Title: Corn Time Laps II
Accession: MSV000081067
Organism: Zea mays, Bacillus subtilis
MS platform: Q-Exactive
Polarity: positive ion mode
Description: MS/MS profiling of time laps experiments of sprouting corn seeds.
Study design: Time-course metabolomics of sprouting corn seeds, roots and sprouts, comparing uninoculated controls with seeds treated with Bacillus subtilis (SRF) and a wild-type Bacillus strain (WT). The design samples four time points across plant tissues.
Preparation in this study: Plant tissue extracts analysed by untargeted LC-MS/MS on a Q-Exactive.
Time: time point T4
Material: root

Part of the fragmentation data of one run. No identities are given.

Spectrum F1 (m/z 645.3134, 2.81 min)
Mz = { 645.3130,547.3428,507.3145,431.2627,489.3032,413.2520,373.2212,544.8535,216.9665,209.1886 };
RelativeIntensity = { 100,35,19,13,12,4,3,3,3,3 };

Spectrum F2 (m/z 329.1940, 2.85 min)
Mz = { 329.1933,147.0442,284.1281,121.0647,226.9424,181.9162 };
RelativeIntensity = { 100,37,19,8,1,1 };

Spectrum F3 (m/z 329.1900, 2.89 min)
Mz = { 147.0441,284.1279,329.1931,121.0648,119.0493 };
RelativeIntensity = { 100,48,25,21,3 };

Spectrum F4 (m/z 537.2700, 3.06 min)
Mz = { 537.2646,254.0992,172.0966,112.9804,126.9371,303.0311,109.1191 };
RelativeIntensity = { 100,15,10,2,2,2,2 };

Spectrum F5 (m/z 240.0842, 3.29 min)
Mz = { 172.0968,87.0442,158.0814,240.0841 };
RelativeIntensity = { 100,73,34,21 };

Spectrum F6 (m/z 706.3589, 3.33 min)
Mz = { 706.3594,271.1513,213.1100,321.1340,320.1257,197.1150,155.0683,139.0728,255.1576,215.1252,126.1310 };
RelativeIntensity = { 100,58,34,27,14,13,10,6,5,4,3 };

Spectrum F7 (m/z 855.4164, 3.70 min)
Mz = { 855.4152,447.2569,389.2155,227.1254,497.2404,496.2305,169.0840,431.2626,281.3435,611.1520,527.6252,109.1286,769.2458,171.2206,97.0466 };
RelativeIntensity = { 100,83,64,52,26,14,10,7,7,7,7,7,6,6,5 };

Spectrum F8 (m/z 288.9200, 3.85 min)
Mz = { 90.9766,220.9348,143.0942,123.1172,81.0704,166.0973,202.1071,177.0202,102.0910,193.0119 };
RelativeIntensity = { 100,39,6,5,4,4,4,3,3,3 };

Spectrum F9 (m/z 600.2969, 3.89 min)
Mz = { 453.2418,282.1517,384.1737,368.2300,270.1022,350.2150,312.2471,168.0838,239.3011,276.9890,264.1393,295.7492,81.0695,151.1777 };
RelativeIntensity = { 100,21,17,8,6,6,5,5,5,5,5,5,4,4 };

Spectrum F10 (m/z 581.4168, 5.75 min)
Mz = { 521.3949,223.1445,325.2121,409.2716,251.1386,269.1493,252.1234,335.2694,437.3363,335.1980,381.2765,205.1335,353.2093,307.2009,465.3342,139.1227,574.0140,225.1600,206.1176,144.0762,278.9846 };
RelativeIntensity = { 100,47,32,19,15,13,11,11,10,6,6,6,5,4,4,4,3,3,3,3,3 };

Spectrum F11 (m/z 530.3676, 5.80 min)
Mz = { 211.0601,267.1224,193.0494,185.0809,121.0650,285.1328,165.0546,186.0849,183.0671,168.9532,160.2043 };
RelativeIntensity = { 100,34,29,27,8,8,7,7,6,4,4 };

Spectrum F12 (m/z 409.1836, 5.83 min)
Mz = { 172.1155,116.0529,204.0876,89.0419,391.3599 };
RelativeIntensity = { 100,74,23,3,3 };

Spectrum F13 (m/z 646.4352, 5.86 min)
Mz = { 646.4294,586.4111,280.1535,225.1129,285.1325,474.2827,257.1017,216.1385,234.1491,262.1436,244.1335,526.3831,179.1068,414.2638,231.1027,298.1660,239.0914,397.2588,235.1319,161.0961,534.3075,305.1733,302.1368,263.1281,267.1227,223.0983,203.1070,142.8513 };
RelativeIntensity = { 100,20,14,10,10,10,9,8,7,6,4,3,3,3,3,2,2,2,2,2,2,2,2,2,2,2,2,1 };

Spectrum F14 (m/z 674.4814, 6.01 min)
Mz = { 239.0914,257.1021,193.0862,221.0814,313.1651,211.0967,294.1328,335.2165,165.0913,369.2248,295.1526,175.0761,195.1018,299.1124,447.3478,421.2583,93.0705 };
RelativeIntensity = { 100,45,38,27,18,12,8,4,4,4,4,3,3,3,2,2,2 };

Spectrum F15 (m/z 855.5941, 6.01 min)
Mz = { 378.1909,332.1846,360.1809,314.1734,420.2010,342.1663,296.1628,332.2227,333.1695,290.7563,103.0613,184.8249,207.7630 };
RelativeIntensity = { 100,33,32,32,10,9,9,8,7,7,6,6,6 };

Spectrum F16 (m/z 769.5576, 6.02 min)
Mz = { 334.1645,352.1758,408.2379,288.1593,306.1696,270.1487,316.1538,242.1542,260.1643,243.1387,261.1492,244.1704,298.1438,390.2269,272.1641,205.0865,215.1446,233.1542,362.2311,225.1273,131.0493 };
RelativeIntensity = { 100,97,44,39,29,26,25,21,20,10,9,6,5,5,5,2,2,2,2,2,2 };

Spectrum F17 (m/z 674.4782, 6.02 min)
Mz = { 239.0914,257.1023,211.0968,221.0815,193.0857,335.2185,421.2525,313.1667,294.1324,391.2842,80.8967 };
RelativeIntensity = { 100,17,16,11,10,5,4,3,3,3,3 };

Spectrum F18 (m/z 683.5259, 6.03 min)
Mz = { 308.1488,234.1492,290.1382,244.1331,364.2121,262.1438,280.1540,216.1386,153.0550,207.1376,272.1272,382.2229,218.1536,189.1281 };
RelativeIntensity = { 100,26,20,18,15,14,10,8,7,7,4,4,3,3 };

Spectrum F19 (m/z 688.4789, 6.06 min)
Mz = { 688.4765,628.4572,253.1079,516.3284,308.1486,404.2050,244.1333,576.3557,262.1437,216.1395,280.1534,207.1021,290.1379,189.0905,305.1717,179.1074,323.2216,234.1503,433.2568,340.8451,119.8585,80.9526 };
RelativeIntensity = { 100,17,15,14,10,7,7,6,3,3,3,2,2,2,2,2,2,2,2,2,2,1 };

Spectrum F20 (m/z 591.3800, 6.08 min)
Mz = { 591.3848,211.0594,531.3643,419.2421,341.9299,376.7506,519.8195,330.6596,129.8992,459.3084,479.2635 };
RelativeIntensity = { 100,23,21,7,6,6,5,5,5,5,5 };

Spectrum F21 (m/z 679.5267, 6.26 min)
Mz = { 391.2601,279.1328,335.1981,679.5230,521.3958,409.2705,465.3332,251.1391,353.2078,595.4652,205.1332,297.1435,437.3332,335.2681,483.3424,407.2782,300.0845 };
RelativeIntensity = { 100,60,37,31,29,25,17,17,10,9,9,8,7,7,6,6,5 };

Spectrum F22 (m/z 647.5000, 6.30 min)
Mz = { 647.5006,535.2993,479.2352,335.2180,591.3613,423.1737,391.2459,367.1093,147.9663,78.9025,76.0923 };
RelativeIntensity = { 100,41,26,23,22,21,15,13,3,3,2 };

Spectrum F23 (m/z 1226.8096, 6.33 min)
Mz = { 259.1691,203.1069,219.1007,219.1746,163.0389,163.1120,780.0474,602.1234,130.0510 };
RelativeIntensity = { 100,16,15,13,10,3,2,2,2 };

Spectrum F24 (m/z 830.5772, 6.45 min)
Mz = { 830.5761,288.1588,334.1643,297.1323,770.5488,652.9118,796.4819,261.1487,242.1546,270.1501,229.8342,76.9186,245.2867 };
RelativeIntensity = { 100,19,11,11,8,8,6,5,5,5,5,4,4 };

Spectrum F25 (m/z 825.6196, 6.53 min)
Mz = { 352.1762,334.1650,288.1586,464.2979,477.3212,582.1959,80.0395,205.9147 };
RelativeIntensity = { 100,70,30,12,9,8,6,6 };

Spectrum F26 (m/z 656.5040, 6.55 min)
Mz = { 225.0750,179.0708,197.0804,207.0656,309.2041,319.2256,337.1982,644.3888,181.0860,193.0274,232.9821,134.9781,102.0158 };
RelativeIntensity = { 100,97,87,23,22,19,15,14,13,12,12,11,11 };

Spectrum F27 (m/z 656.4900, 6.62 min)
Mz = { 656.4861,225.0755,544.3630,432.2351,197.0810,207.0653,354.0533,522.1774,179.0701,77.0914,89.0601 };
RelativeIntensity = { 100,32,25,12,6,6,3,3,3,2,2 };

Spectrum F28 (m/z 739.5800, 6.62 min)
Mz = { 308.1488,262.1438,216.1386,290.1379,280.1542,218.1539,244.1324,575.4295,234.1476,272.1278,235.1318,326.1590,391.2816 };
RelativeIntensity = { 100,21,15,13,11,9,9,8,7,7,4,3,2 };

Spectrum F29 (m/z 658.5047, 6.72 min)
Mz = { 658.4999,227.0917,269.1010,153.0915,209.0812,546.3757,181.0855,223.0960,225.0756,630.5742,209.1272,241.7504,118.0595,84.9256,107.9142 };
RelativeIntensity = { 100,90,11,11,9,8,7,6,6,5,5,5,4,4,4 };

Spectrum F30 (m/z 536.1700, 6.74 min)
Mz = { 299.0612,167.0557,344.9769,415.0367,91.0575,281.0506,359.0287,149.0449,283.0301,239.0957,225.0432,503.1111 };
RelativeIntensity = { 100,34,15,12,12,10,10,9,8,7,3,3 };

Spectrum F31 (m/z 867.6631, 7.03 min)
Mz = { 362.1598,380.1702,436.2315,316.1535,288.1596,298.1437,731.4547,270.1480,344.1496,334.1637,860.0919,242.1528,194.9933,616.9385,451.1815,630.9224,544.3008,244.1673,475.2212,91.9303,91.0022 };
RelativeIntensity = { 100,95,32,32,23,13,13,12,10,10,9,8,7,7,7,7,7,6,6,6,6 };

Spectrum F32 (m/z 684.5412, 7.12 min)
Mz = { 239.0551,149.0598,221.0447,257.0651,295.1179,313.1287,177.0547,193.0493,195.0644,125.0237,115.0388 };
RelativeIntensity = { 100,61,41,20,14,14,13,10,7,4,4 };

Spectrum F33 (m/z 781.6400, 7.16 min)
Mz = { 336.1443,246.1490,290.1382,244.1330,318.1338,218.1541,169.0495,392.2075,262.1436,486.5925,146.9819,292.1564,216.1401,461.1627,190.0334 };
RelativeIntensity = { 100,47,47,37,17,15,10,10,6,5,5,5,5,5,4 };

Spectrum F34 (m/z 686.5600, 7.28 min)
Mz = { 241.0708,169.0492,151.0753,197.0807,195.0655,223.0602,259.0804,169.0858,141.0542,315.1418,297.1330,179.0700,677.9079,409.7230,543.4200,123.0807,167.0696,447.3472 };
RelativeIntensity = { 100,35,31,29,26,20,19,14,13,6,6,5,4,4,4,4,3,3 };

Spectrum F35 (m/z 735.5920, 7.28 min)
Mz = { 391.2584,279.1332,521.3956,409.2698,735.5906,297.1436,353.2304,233.1294,651.5222,335.2704,251.1400,623.4830,223.1441,458.5239,386.7827,205.1350,396.9805 };
RelativeIntensity = { 100,77,74,54,47,22,10,9,9,8,8,7,7,7,6,6,6 };

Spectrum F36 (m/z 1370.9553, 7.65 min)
Mz = { 495.2659,664.4601,551.3278,663.4543,439.2039,496.2695,607.3925,608.3964,552.3329,383.1396,440.2064,708.5150,384.1438,179.9819,664.3649,1154.4764,715.4918,163.1837 };
RelativeIntensity = { 100,69,65,65,61,54,49,38,34,21,20,6,5,4,4,4,4,3 };

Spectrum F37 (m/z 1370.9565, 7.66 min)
Mz = { 663.4560,495.2657,607.3915,551.3295,439.2039,383.1396,708.5183,689.7596,393.0418,139.8180,142.9130,137.9496 };
RelativeIntensity = { 100,97,64,52,45,23,11,4,3,3,3,3 };

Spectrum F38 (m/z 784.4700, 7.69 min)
Mz = { 184.0735,167.9799,439.2224,504.2464,325.2113,124.9376,461.2043,185.9904,86.0966,185.0770,176.9926,226.0217,741.4440,142.9482,124.9999,186.0781,182.9794,146.9818 };
RelativeIntensity = { 100,77,45,34,33,32,30,21,12,12,10,7,7,5,5,5,3,2 };

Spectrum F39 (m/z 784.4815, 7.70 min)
Mz = { 184.0735,784.4849,167.9798,86.0966,185.0770,439.2226,124.9999,504.2464,124.9376,325.2113,461.2048,185.9902,186.0778,176.9927 };
RelativeIntensity = { 100,41,15,13,11,8,7,6,6,6,5,5,4,2 };
